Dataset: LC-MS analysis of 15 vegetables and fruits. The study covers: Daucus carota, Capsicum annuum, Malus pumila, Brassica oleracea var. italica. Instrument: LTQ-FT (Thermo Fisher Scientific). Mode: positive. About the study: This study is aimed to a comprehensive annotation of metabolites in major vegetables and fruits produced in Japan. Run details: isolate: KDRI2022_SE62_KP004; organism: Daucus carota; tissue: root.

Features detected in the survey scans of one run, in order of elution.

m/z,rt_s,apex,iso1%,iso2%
439.119,1436,4.3e4,-,-
312.164,1438,7.2e4,-,-
736.440,1438,6.6e4,-,-
846.065,1438,4.2e4,-,-
395.164,1438,3.6e4,-,-
549.342,1440,5.8e4,-,-
964.824,1440,5.5e4,-,-
522.378,1440,3.0e4,-,-
380.299,1440,2.5e4,-,-
173.128,1442,6.7e4,-,-
751.765,1445,3.2e4,-,-
1120.609,1449,3.4e4,-,-
145.049,1466,1.8e4,-,-
477.126,1466,1.2e4,-,-
434.201,1474,5.0e4,-,-
294.154,1474,4.9e4,-,-
522.218,1474,3.9e4,-,-
165.054,1478,6.2e4,-,-
967.416,1478,4.1e4,-,-
241.154,1478,2.6e4,-,-
846.075,1478,2.5e4,-,-
456.206,1491,6.5e4,-,-
418.134,1491,2.7e4,-,-
959.675,1495,4.7e4,-,-
307.186,1495,4.0e4,-,-
312.165,1495,3.7e4,-,-
674.907,1495,3.2e4,-,-
266.195,1498,3.0e4,-,-
615.787,1498,2.8e4,-,-
1120.604,1498,2.8e4,-,-
263.195,1498,2.7e4,-,-
522.376,1498,2.6e4,-,-
508.236,1501,6.6e4,-,-
962.244,1501,6.4e4,-,-
615.792,1501,4.8e4,-,-
462.197,1501,1.8e4,-,-
381.078,1501,1.6e4,-,-
750.204,1503,7.8e4,-,-
751.767,1503,3.2e4,-,-
294.154,1512,3.7e4,-,-
291.084,1520,4.3e4,-,-
270.154,1520,4.0e4,-,-
298.185,1520,2.5e4,-,-
204.086,1525,2.0e4,-,-
394.170,1525,1.3e4,-,-
379.099,1530,4.0e4,-,-
348.127,1530,9.9e3,-,-
481.107,1534,1.9e4,-,-
163.060,1549,7.5e4,-,-
378.023,1549,3.2e4,-,-
379.031,1549,3.2e4,-,-
349.070,1549,2.3e4,-,-
511.124,1549,1.7e4,-,-
325.112,1549,1.1e4,-,-
660.169,1553,2.7e4,-,-
474.105,1553,1.9e4,-,-
145.049,1553,1.7e4,-,-
186.076,1553,8.3e3,-,-
303.003,1553,7.4e3,-,-
860.286,1558,1.6e4,-,-
360.149,1558,1.2e4,-,-
478.088,1558,6.8e3,-,-
383.144,1561,2.7e4,-,-
480.136,1561,1.4e4,-,-
335.073,1565,1.6e4,-,-
391.283,1565,1.3e4,-,-
747.087,1574,1.6e4,-,-
661.172,1574,7.3e3,-,-
437.347,1574,4.7e3,-,-
1179.302,1578,1.5e4,-,-
253.127,1584,8.0e3,-,-
465.160,1588,7.4e3,-,-
940.286,1594,1.5e4,-,-
294.264,1594,5.2e3,-,-
394.171,1599,1.7e4,-,-
940.300,1599,9.5e3,76,-
314.144,1605,7.6e4,-,-
335.073,1605,2.0e4,-,-
613.702,1605,1.9e4,-,-
348.129,1605,1.6e4,-,-
311.128,1605,1.3e4,-,-
274.006,1605,8.2e3,-,-
423.126,1610,4.7e4,20,-
430.228,1610,4.7e4,-,-
402.196,1610,4.0e4,-,-
407.152,1610,2.5e4,-,-
1124.107,1610,8.5e3,-,-
325.210,1610,6.9e3,-,-
172.169,1610,5.9e3,-,-
1067.310,1615,1.5e4,-,-
822.238,1621,2.6e4,92,-
310.059,1621,1.4e4,-,-
660.169,1626,4.2e4,-,-
1029.249,1626,3.0e4,48,-
770.159,1626,3.0e4,69,-
662.179,1626,1.5e4,-,-
287.221,1626,1.3e4,-,-
953.245,1626,5.7e3,-,-
734.704,1632,5.3e3,-,-
324.206,1636,3.0e4,-,-
741.216,1636,1.1e4,97,-
919.281,1640,6.8e4,47,16
350.090,1640,5.7e4,-,-
451.139,1640,2.5e4,38,-
878.256,1640,1.4e4,-,-
901.269,1640,1.2e4,-,-
887.246,1640,1.1e4,-,-
967.424,1640,1.0e4,-,-
806.730,1644,1.8e4,99,-
640.189,1648,3.9e4,24,-
439.219,1648,9.4e3,-,-
907.275,1648,9.2e3,-,-
769.658,1653,3.4e4,-,-
328.197,1653,1.9e4,-,-
249.206,1653,1.7e4,-,-
964.821,1653,1.3e4,-,-
508.147,1653,1.2e4,-,-
952.249,1653,5.5e3,-,-
237.087,1653,2.6e3,-,-
610.181,1658,2.2e4,-,-
300.107,1658,2.1e4,-,-
862.260,1658,1.7e4,-,-
370.112,1658,9.1e3,-,-
847.061,1658,8.7e3,-,-
757.229,1663,3.2e4,36,-
739.218,1663,9.3e3,-,-
888.274,1667,7.2e4,44,-
688.632,1667,2.7e4,77,-
1161.298,1667,1.8e4,-,-
490.137,1667,1.2e4,-,-
195.087,1667,6.4e3,-,-
725.707,1671,2.2e4,51,-
1030.267,1671,8.6e3,-,-
247.128,1677,3.0e4,-,-
748.641,1677,1.4e4,-,-
867.187,1677,1.1e4,-,-
294.264,1685,7.4e3,-,-
254.102,1685,6.2e3,-,-
962.236,1689,1.2e4,-,-
967.417,1689,9.4e3,-,-
207.159,1689,6.3e3,-,-
611.947,1689,5.8e3,-,-
581.155,1689,5.5e3,-,-
508.042,1699,1.3e4,-,-
355.102,1704,2.7e4,-,-
390.139,1704,1.2e4,-,-
673.633,1704,6.7e3,-,-
581.145,1709,6.2e3,-,-
1193.322,1709,6.1e3,-,-
726.221,1713,3.7e4,38,-
907.265,1717,7.6e4,34,-
924.296,1717,4.2e4,-,-
745.216,1717,2.3e4,-,-
367.149,1717,2.3e4,-,-
279.100,1717,1.5e4,-,-
372.186,1717,1.2e4,-,-
708.212,1717,9.2e3,-,-
199.987,1717,4.6e3,-,-
676.599,1721,7.9e3,-,-
1120.598,1721,7.8e3,-,-
532.112,1721,7.5e3,-,-
286.074,1727,5.2e4,-,-
538.190,1727,1.1e4,-,-
522.760,1727,1.0e4,-,-
464.133,1727,6.5e3,-,-
334.149,1730,1.9e4,-,-
488.132,1730,1.4e4,-,-
751.780,1730,9.6e3,-,-
452.175,1733,1.2e4,-,-
328.139,1735,3.1e4,-,-
272.095,1735,1.4e4,-,-
1031.264,1740,6.1e4,34,-
600.227,1740,5.6e4,-,-
664.200,1745,7.2e4,-,-
311.074,1745,2.8e4,-,-
508.202,1745,2.6e4,-,-
327.047,1749,3.3e4,-,-
615.789,1756,7.6e4,-,-
526.224,1759,7.5e4,-,-
685.278,1759,7.3e4,-,-
556.362,1759,4.6e4,-,-
1031.246,1759,4.4e4,-,-
610.563,1762,7.6e4,-,-
751.764,1762,7.0e4,-,-
841.122,1762,6.6e4,-,-
750.985,1762,6.3e4,-,-
382.170,1764,5.5e4,-,-
414.285,1764,3.9e4,-,-
466.192,1779,4.6e4,-,-
286.074,1783,3.6e4,-,-
488.085,1783,3.4e4,-,-
384.115,1787,4.9e4,-,-
1123.810,1787,1.2e4,-,-
145.049,1787,1.2e4,-,-
830.270,1787,7.5e3,-,-
316.084,1793,7.2e4,-,-
762.244,1793,5.7e4,-,-
581.148,1793,1.5e4,-,-
907.259,1793,1.5e4,-,-
262.092,1793,1.2e4,-,-
